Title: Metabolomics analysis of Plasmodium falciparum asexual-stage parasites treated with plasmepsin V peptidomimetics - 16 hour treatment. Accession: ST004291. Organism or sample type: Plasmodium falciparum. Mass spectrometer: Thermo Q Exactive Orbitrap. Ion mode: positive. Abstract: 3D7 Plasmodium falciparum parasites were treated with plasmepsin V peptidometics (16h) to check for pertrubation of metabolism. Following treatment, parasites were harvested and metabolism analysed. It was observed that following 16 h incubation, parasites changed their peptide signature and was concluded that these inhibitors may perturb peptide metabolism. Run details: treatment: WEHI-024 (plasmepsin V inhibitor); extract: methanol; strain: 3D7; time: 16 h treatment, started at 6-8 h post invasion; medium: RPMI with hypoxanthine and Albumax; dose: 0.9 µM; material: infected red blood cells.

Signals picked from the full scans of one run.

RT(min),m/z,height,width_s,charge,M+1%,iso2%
11.97,104.070,1.7e5,157,-,-,-
11.97,260.053,1.6e5,34,-,-,-
11.97,168.087,6.1e4,6,-,-,-
11.97,312.217,4.9e4,6,-,-,-
11.97,193.143,4.7e4,13,-,-,-
11.97,163.075,3.8e4,29,-,-,-
11.97,215.129,3.5e4,31,-,-,-
12.00,413.971,5.1e4,15,-,-,-
12.01,479.942,4.8e4,17,-,-,-
12.01,152.057,4.5e4,15,-,-,-
12.01,196.105,3.8e4,9,-,-,-
12.03,192.087,1.3e5,13,-,-,-
12.03,146.081,1.2e5,16,-,-,-
12.03,455.166,9.0e4,24,-,-,-
12.03,212.068,8.7e4,15,-,-,-
12.03,422.128,3.3e4,8,-,-,-
12.03,246.108,3.1e4,17,-,-,-
12.05,166.050,2.8e5,138,1,7,-
12.05,178.071,2.6e5,10,-,-,-
12.05,196.081,1.5e5,20,-,-,-
12.05,212.078,1.4e5,63,-,-,-
12.05,162.050,1.1e5,9,-,-,-
12.05,212.055,8.0e4,4,-,-,-
12.05,476.328,5.6e4,7,-,-,-
12.05,339.176,5.3e4,7,-,-,-
12.05,217.155,4.8e4,4,-,-,-
12.05,143.034,4.4e4,9,-,-,-
12.05,231.185,4.1e4,11,-,-,-
12.06,119.089,2.6e5,16,-,-,-
12.06,202.042,1.9e5,16,-,-,-
12.06,733.253,9.5e4,14,-,-,-
12.06,130.966,7.5e4,6,-,-,-
12.06,383.217,7.5e4,53,-,-,-
12.06,151.096,6.4e4,18,-,-,-
12.06,599.400,6.1e4,35,-,-,-
12.06,330.014,5.7e4,9,-,-,-
12.06,581.960,5.3e4,13,-,-,-
12.06,183.065,4.8e4,7,-,-,-
12.06,217.069,4.7e4,8,-,-,-
12.08,302.565,6.0e4,4,-,-,-
12.08,435.979,5.4e4,6,-,-,-
12.08,201.576,4.3e4,14,-,-,-
12.10,242.158,1.2e5,20,-,-,-
12.10,100.112,9.9e4,31,-,-,-
12.10,183.026,4.8e4,8,-,-,-
12.11,268.014,1.3e5,16,-,-,-
12.11,247.128,1.0e5,14,-,-,-
12.11,212.062,1.0e5,4,-,-,-
12.11,212.134,7.2e4,7,-,-,-
12.11,402.144,6.4e4,18,-,-,-
12.11,329.174,6.0e4,11,-,-,-
12.11,238.071,5.2e4,19,-,-,-
12.11,734.256,5.0e4,12,-,-,-
12.11,212.013,5.0e4,13,-,-,-
12.11,351.996,4.5e4,16,-,-,-
12.11,161.044,4.1e4,14,-,-,-
12.11,185.117,3.9e4,9,-,-,-
12.11,223.074,3.8e4,13,-,-,-
12.11,227.138,3.8e4,13,-,-,-
12.11,224.101,3.3e4,45,-,-,-
12.13,373.977,9.7e4,18,-,-,-
12.13,250.188,5.9e4,18,-,-,-
12.13,308.006,5.1e4,11,-,-,-
12.13,498.401,4.9e4,13,-,-,-
12.13,151.032,4.6e4,5,-,-,-
12.14,216.123,1.2e5,16,-,-,-
12.14,132.102,6.3e4,9,-,-,-
12.18,100.112,8.2e4,4,-,-,-
12.18,223.019,7.2e4,19,-,-,-
12.19,201.037,9.5e4,18,-,-,-
12.19,234.095,3.6e4,17,-,-,-
12.19,340.094,3.1e4,15,-,-,-
12.21,160.097,2.8e5,17,-,-,-
12.21,173.136,1.3e5,17,-,-,-
12.21,199.060,6.0e4,15,-,-,-
12.21,374.237,4.4e4,12,-,-,-
12.22,176.091,6.6e4,14,-,-,-
12.24,189.123,8.5e4,15,-,-,-
12.26,116.084,1.6e5,8,-,-,-
12.26,116.060,1.0e5,16,-,-,-
12.26,281.113,5.9e4,9,-,-,-
12.27,116.077,2.6e5,12,-,-,-
12.27,300.098,1.7e5,15,-,-,-
12.27,245.186,1.2e5,71,-,-,-
12.27,456.351,6.5e4,14,-,-,-
12.27,213.123,5.1e4,11,-,-,-
12.29,116.087,1.1e5,14,-,-,-
12.29,336.066,9.3e4,15,-,-,-
12.29,147.113,9.1e4,16,-,-,-
12.29,212.033,8.6e4,32,-,-,-
12.29,246.091,7.5e4,12,-,-,-
12.29,190.107,6.8e4,12,-,-,-
12.29,371.963,4.6e4,11,-,-,-
12.31,160.034,8.2e4,11,-,-,-
12.31,265.998,5.8e4,17,-,-,-
12.32,231.134,1.4e5,8,-,-,-
12.32,731.239,1.1e5,13,1,51,-
12.32,337.160,8.4e4,15,-,-,-
12.32,227.199,7.1e4,28,-,-,-
12.32,154.027,7.0e4,8,-,-,-
12.32,407.166,4.8e4,10,-,-,-
12.34,413.790,1.2e5,13,-,-,-
12.34,100.112,1.1e5,30,-,-,-
12.34,238.092,9.7e4,17,-,-,-
12.34,275.095,9.4e4,18,-,-,-
12.34,342.238,7.5e4,13,-,-,-
12.34,682.516,5.1e4,12,-,-,-
12.35,117.068,1.3e5,13,-,-,-
12.35,200.027,1.2e5,9,-,-,-
12.35,146.980,9.7e4,92,-,-,-
12.35,453.277,6.8e4,21,-,-,-
12.35,316.072,5.8e4,11,-,-,-
12.35,340.041,5.6e4,17,-,-,-
12.35,260.074,4.6e4,14,-,-,-
12.37,195.121,1.4e5,121,-,-,-
12.37,340.225,1.1e5,48,-,-,-
12.37,116.037,9.4e4,13,-,-,-
12.37,276.195,9.1e4,19,-,-,-
12.37,256.081,4.8e4,13,-,-,-
12.39,227.152,5.4e4,18,-,-,-
12.39,88.075,4.9e4,4,-,-,-
12.40,116.057,1.8e5,7,-,-,-
12.40,212.061,1.0e5,6,-,-,-
12.40,268.893,9.1e4,33,-,-,-
12.40,340.190,8.8e4,5,-,-,-
12.40,302.565,7.6e4,5,3,30,-
12.40,452.359,7.1e4,11,-,-,-
12.40,296.051,6.5e4,55,-,-,-
12.42,462.348,9.7e4,4,-,-,-
12.42,456.351,6.2e4,12,-,-,-
12.42,340.339,6.0e4,9,-,-,-
12.42,212.177,4.3e4,17,-,-,-
12.42,239.106,4.0e4,5,-,-,-
12.42,340.426,3.8e4,14,-,-,-
12.43,256.059,1.2e5,68,-,-,-
12.43,218.112,7.4e4,20,-,-,-
12.43,222.112,7.2e4,21,-,-,-
12.43,239.127,5.1e4,23,-,-,-
12.43,446.845,4.5e4,19,-,-,-
12.43,813.681,4.2e4,4,-,-,-
12.45,171.149,1.1e5,183,-,-,-
12.45,202.921,9.5e4,69,-,-,-
12.45,374.857,4.9e4,7,-,-,-
12.45,199.169,4.5e4,6,-,-,-
12.47,698.539,5.0e4,11,-,-,-
12.47,158.092,4.9e4,16,-,-,-
12.47,632.847,3.8e4,15,-,-,-
12.48,193.143,3.8e4,18,-,-,-
12.48,201.087,3.7e4,8,-,-,-
12.50,162.076,4.5e4,9,-,-,-
12.52,340.203,5.1e4,16,-,-,-
12.52,175.119,4.7e4,7,-,-,-
12.52,234.144,3.7e4,13,-,-,-
12.52,250.892,3.2e4,9,-,-,-
12.53,288.101,1.1e5,14,-,-,-
12.53,257.096,4.9e4,15,-,-,-
12.53,299.712,3.7e4,7,-,-,-
12.53,310.243,3.3e4,19,-,-,-
12.53,196.105,3.2e4,17,-,-,-
12.53,167.107,3.1e4,20,-,-,-
12.55,277.082,6.8e4,14,-,-,-
12.57,308.885,4.4e4,7,-,-,-
12.58,340.293,6.4e4,7,-,-,-
12.58,285.241,4.9e4,9,-,-,-
12.58,177.055,3.9e4,12,-,-,-
12.58,106.086,3.7e4,9,-,-,-
12.60,236.112,8.2e4,14,-,-,-
12.60,167.053,4.2e4,4,-,-,-
12.60,231.185,3.2e4,8,-,-,-
12.62,645.956,3.1e4,10,-,-,-
12.63,413.790,8.7e4,10,-,-,-
12.63,268.104,8.4e4,92,-,-,-
12.63,474.103,7.6e4,12,-,-,-
12.63,158.154,5.3e4,16,-,-,-
12.63,212.135,5.3e4,11,-,-,-
12.63,146.165,4.6e4,24,-,-,-
12.63,574.094,4.3e4,10,-,-,-
12.63,215.129,3.9e4,8,-,-,-
12.63,277.730,3.9e4,43,-,-,-
12.65,153.075,1.2e5,15,-,-,-
12.65,162.126,4.4e4,8,-,-,-
12.65,193.095,4.3e4,18,-,-,-
12.65,262.140,3.8e4,7,-,-,-
12.66,212.112,8.8e4,8,-,-,-
12.66,166.975,5.5e4,15,-,-,-
12.66,322.106,3.3e4,14,-,-,-
12.68,192.087,2.8e5,13,-,-,-
12.68,340.315,5.0e4,21,-,-,-
12.68,332.257,4.2e4,15,-,-,-
12.68,477.990,4.1e4,10,-,-,-
12.70,117.054,1.3e5,30,-,-,-
12.70,415.991,6.2e4,14,-,-,-
12.70,166.058,6.1e4,11,-,-,-
12.70,236.073,6.0e4,44,-,-,-
12.70,170.102,3.6e4,10,-,-,-
12.71,304.248,4.2e4,14,-,-,-
12.73,191.102,1.8e5,13,-,-,-
12.73,257.152,9.2e4,78,-,-,-
12.74,119.049,5.8e4,8,-,-,-
12.74,242.019,4.5e4,7,-,-,-
12.74,212.016,4.3e4,18,-,-,-
12.74,513.083,4.3e4,11,-,-,-
12.74,288.019,4.1e4,5,-,-,-
12.74,437.973,4.0e4,11,-,-,-
12.76,332.008,9.2e4,14,-,-,-
12.76,429.100,7.8e4,11,-,-,-
12.76,225.034,7.8e4,29,-,-,-
12.76,248.112,5.2e4,9,-,-,-
12.76,326.280,4.5e4,18,-,-,-
12.76,282.002,4.4e4,9,-,-,-
12.76,462.850,4.2e4,21,-,-,-
12.76,353.990,4.2e4,13,-,-,-
12.78,123.044,9.7e4,16,-,-,-
12.78,393.168,8.4e4,14,-,-,-
12.78,437.132,7.5e4,14,-,-,-
12.78,147.044,7.4e4,17,-,-,-
12.78,212.178,3.9e4,24,-,-,-
12.78,330.999,3.5e4,14,-,-,-
12.78,318.129,3.2e4,10,-,-,-
12.79,363.155,1.1e5,11,-,-,-
12.79,394.009,7.6e4,18,-,-,-
12.79,88.075,6.9e4,15,-,-,-
12.79,182.098,5.8e4,12,-,-,-
12.79,797.248,5.0e4,11,-,-,-
12.79,123.055,4.1e4,7,-,-,-
12.79,264.001,4.0e4,10,-,-,-
12.81,132.077,3.7e4,10,-,-,-
12.83,299.712,4.0e4,6,-,-,-
12.83,145.097,3.8e4,6,-,-,-
12.84,227.138,3.7e4,14,-,-,-
12.86,340.293,6.8e4,6,-,-,-
12.86,212.122,6.0e4,31,-,-,-
12.86,260.020,4.2e4,12,-,-,-
12.86,152.118,3.4e4,8,-,-,-
12.86,183.101,3.3e4,5,-,-,-
12.87,385.129,2.3e5,18,1,18,-
12.87,268.893,6.3e4,25,-,-,-
12.87,302.899,4.0e4,21,-,-,-
12.87,372.249,3.2e4,6,-,-,-
12.87,259.166,3.2e4,9,-,-,-
12.87,498.401,3.2e4,22,-,-,-
12.89,100.112,9.3e4,28,-,-,-
12.89,256.979,8.2e4,14,-,-,-
12.89,213.016,6.8e4,13,-,-,-
12.89,230.042,5.1e4,14,-,-,-
12.89,312.217,4.5e4,10,-,-,-
12.89,239.106,3.7e4,6,-,-,-
12.89,217.180,3.4e4,12,-,-,-
12.91,260.149,9.0e4,13,-,-,-
12.91,221.113,6.2e4,16,-,-,-
12.92,212.056,8.1e4,9,-,-,-
12.92,234.998,7.6e4,12,-,-,-
12.94,233.063,3.5e4,17,-,-,-
12.96,212.112,1.0e5,11,-,-,-
12.96,261.108,5.4e4,10,-,-,-
12.96,88.075,4.4e4,7,-,-,-
12.96,181.070,4.2e4,15,-,-,-
12.96,247.016,3.8e4,5,-,-,-
12.99,201.037,3.3e4,17,-,-,-
12.99,331.000,3.3e4,18,-,-,-
13.00,177.086,5.0e4,8,-,-,-
13.00,526.372,3.6e4,40,-,-,-
13.00,156.102,3.5e4,15,-,-,-
13.00,312.116,3.2e4,5,-,-,-
13.02,175.107,8.9e4,17,-,-,-
13.02,196.081,6.2e4,18,-,-,-
13.02,238.092,4.8e4,16,-,-,-
13.04,292.102,2.3e5,14,1,8,-
13.04,336.066,1.2e5,13,-,-,-
13.04,212.128,1.1e5,9,-,-,-
13.04,290.134,1.1e5,12,-,-,-
13.04,212.067,9.9e4,30,-,-,-
13.04,99.044,8.1e4,17,-,-,-
13.04,212.056,6.9e4,7,-,-,-
13.04,340.203,6.4e4,32,-,-,-
13.04,178.071,6.1e4,18,-,-,-
13.04,453.448,4.5e4,8,-,-,-
13.04,227.212,4.3e4,13,-,-,-
13.04,246.108,4.0e4,9,-,-,-
13.04,289.049,3.8e4,26,-,-,-
13.04,453.257,3.8e4,7,-,-,-
13.04,196.133,3.4e4,22,-,-,-
13.05,358.048,5.9e4,11,-,-,-
13.05,309.129,5.8e4,15,-,-,-
13.07,327.129,1.5e5,17,1,11,-
13.07,330.057,6.8e4,13,-,-,-
13.07,340.327,6.5e4,8,-,-,-
13.07,340.179,5.6e4,15,-,-,-
13.07,656.169,3.3e4,11,-,-,-
13.09,366.132,2.3e5,103,-,-,-
13.09,212.033,6.0e4,25,-,-,-
13.09,402.179,4.7e4,8,-,-,-
13.09,176.092,4.0e4,15,-,-,-
13.09,246.133,3.8e4,6,-,-,-
13.09,138.055,3.6e4,12,-,-,-
13.10,224.113,1.8e5,17,-,-,-
13.10,423.109,1.5e5,15,-,-,-
13.10,188.035,1.2e5,15,-,-,-
13.10,497.336,4.7e4,8,-,-,-
13.10,177.091,3.2e4,8,-,-,-
13.12,424.105,8.5e4,16,-,-,-
13.12,204.086,7.8e4,18,-,-,-
13.12,139.018,4.1e4,9,-,-,-
13.14,617.220,5.6e4,18,-,-,-
13.14,97.991,5.3e4,27,-,-,-
13.14,498.401,3.1e4,12,-,-,-
13.15,401.175,2.3e5,14,-,-,-
13.15,162.929,8.9e4,38,-,-,-
13.15,229.093,4.4e4,13,-,-,-
13.15,340.423,3.7e4,14,-,-,-
13.15,231.185,3.7e4,14,-,-,-
13.15,189.037,3.6e4,12,-,-,-
13.15,387.248,3.5e4,12,-,-,-
13.17,222.097,1.2e5,16,-,-,-
13.17,429.207,6.9e4,15,-,-,-
13.17,284.221,4.9e4,10,-,-,-
13.17,299.712,3.8e4,22,-,-,-
13.18,179.106,1.7e5,5,-,-,-
13.18,302.565,9.2e4,6,3,48,-
13.18,251.164,6.9e4,6,-,-,-
13.18,456.351,6.3e4,44,-,-,-
13.18,204.009,6.3e4,17,-,-,-
13.18,354.096,6.0e4,9,-,-,-
13.18,148.039,5.9e4,21,-,-,-
13.18,186.123,4.4e4,28,-,-,-
13.18,294.206,4.3e4,15,-,-,-
13.18,340.042,4.1e4,5,-,-,-
13.18,280.162,4.1e4,7,-,-,-
13.18,213.177,3.9e4,8,-,-,-
13.20,189.123,1.4e5,17,-,-,-
13.20,262.085,1.2e5,17,-,-,-
13.20,165.054,5.4e4,10,-,-,-
13.20,332.257,4.4e4,10,-,-,-
13.20,218.895,4.1e4,12,-,-,-
13.20,236.180,3.2e4,9,-,-,-
13.20,267.048,3.2e4,7,-,-,-
13.22,104.107,3.1e4,11,-,-,-
13.25,144.927,2.4e5,24,-,-,-
13.25,280.092,4.8e4,19,-,-,-
13.25,284.867,4.1e4,17,-,-,-
13.27,462.349,6.0e4,22,-,-,-
13.27,185.044,6.0e4,7,-,-,-
13.27,250.891,4.2e4,20,-,-,-
13.27,277.179,3.4e4,8,-,-,-
13.27,232.128,3.3e4,10,-,-,-
13.28,217.070,8.3e4,17,-,-,-
13.28,178.903,4.0e4,25,-,-,-
13.30,184.920,6.9e4,19,-,-,-
13.30,414.140,5.2e4,10,-,-,-
13.30,335.064,5.1e4,12,-,-,-
13.30,160.181,4.6e4,25,-,-,-
13.30,234.096,4.0e4,19,-,-,-
13.32,212.112,1.2e5,8,-,-,-
13.32,273.137,4.6e4,9,-,-,-
13.32,181.090,3.9e4,7,-,-,-
13.32,172.097,3.2e4,17,-,-,-
13.33,212.061,1.1e5,9,-,-,-
13.33,277.730,3.0e4,16,-,-,-
13.35,247.092,6.7e4,13,-,-,-
13.35,327.008,6.7e4,8,-,-,-
13.35,212.056,6.6e4,13,-,-,-
13.35,402.144,4.1e4,5,-,-,-
13.35,265.178,4.0e4,6,-,-,-
13.37,392.033,1.6e5,11,-,-,-
13.37,247.128,7.9e4,11,-,-,-
13.37,414.015,7.8e4,10,-,-,-
13.37,132.102,5.8e4,24,-,-,-
13.37,199.169,5.8e4,6,-,-,-
13.37,329.005,4.8e4,9,-,-,-
13.37,429.988,4.7e4,5,-,-,-
13.37,351.158,4.0e4,9,-,-,-
13.37,255.026,3.0e4,10,-,-,-
13.38,255.107,2.0e5,14,-,-,-
13.38,223.096,1.8e5,214,1,15,-
13.38,342.072,1.7e5,15,-,-,-
13.38,386.025,1.4e5,14,-,-,-
13.38,145.049,1.1e5,16,-,-,-
13.38,408.008,1.1e5,11,-,-,-
13.38,251.164,9.4e4,5,-,-,-
13.38,300.203,8.7e4,5,-,-,-
13.38,300.165,8.6e4,12,-,-,-
13.38,130.966,7.9e4,5,-,-,-
13.38,239.127,7.8e4,5,-,-,-
13.38,392.287,7.3e4,9,-,-,-
13.38,127.039,6.6e4,9,-,-,-
13.38,321.093,6.2e4,14,-,-,-
13.38,112.087,5.5e4,16,-,-,-
13.38,195.065,5.1e4,19,-,-,-
13.38,183.065,5.1e4,4,-,-,-
13.38,340.203,5.1e4,7,-,-,-
13.38,304.248,5.0e4,5,-,-,-
13.38,249.206,4.9e4,5,-,-,-
13.38,85.028,4.7e4,5,-,-,-
13.40,88.075,5.5e4,6,-,-,-
13.41,209.068,8.8e4,18,-,-,-
13.41,367.136,5.1e4,6,-,-,-
13.41,220.106,4.5e4,9,-,-,-
13.43,100.112,1.1e5,54,-,-,-
13.45,426.047,8.4e4,15,-,-,-
13.45,162.076,6.1e4,16,-,-,-
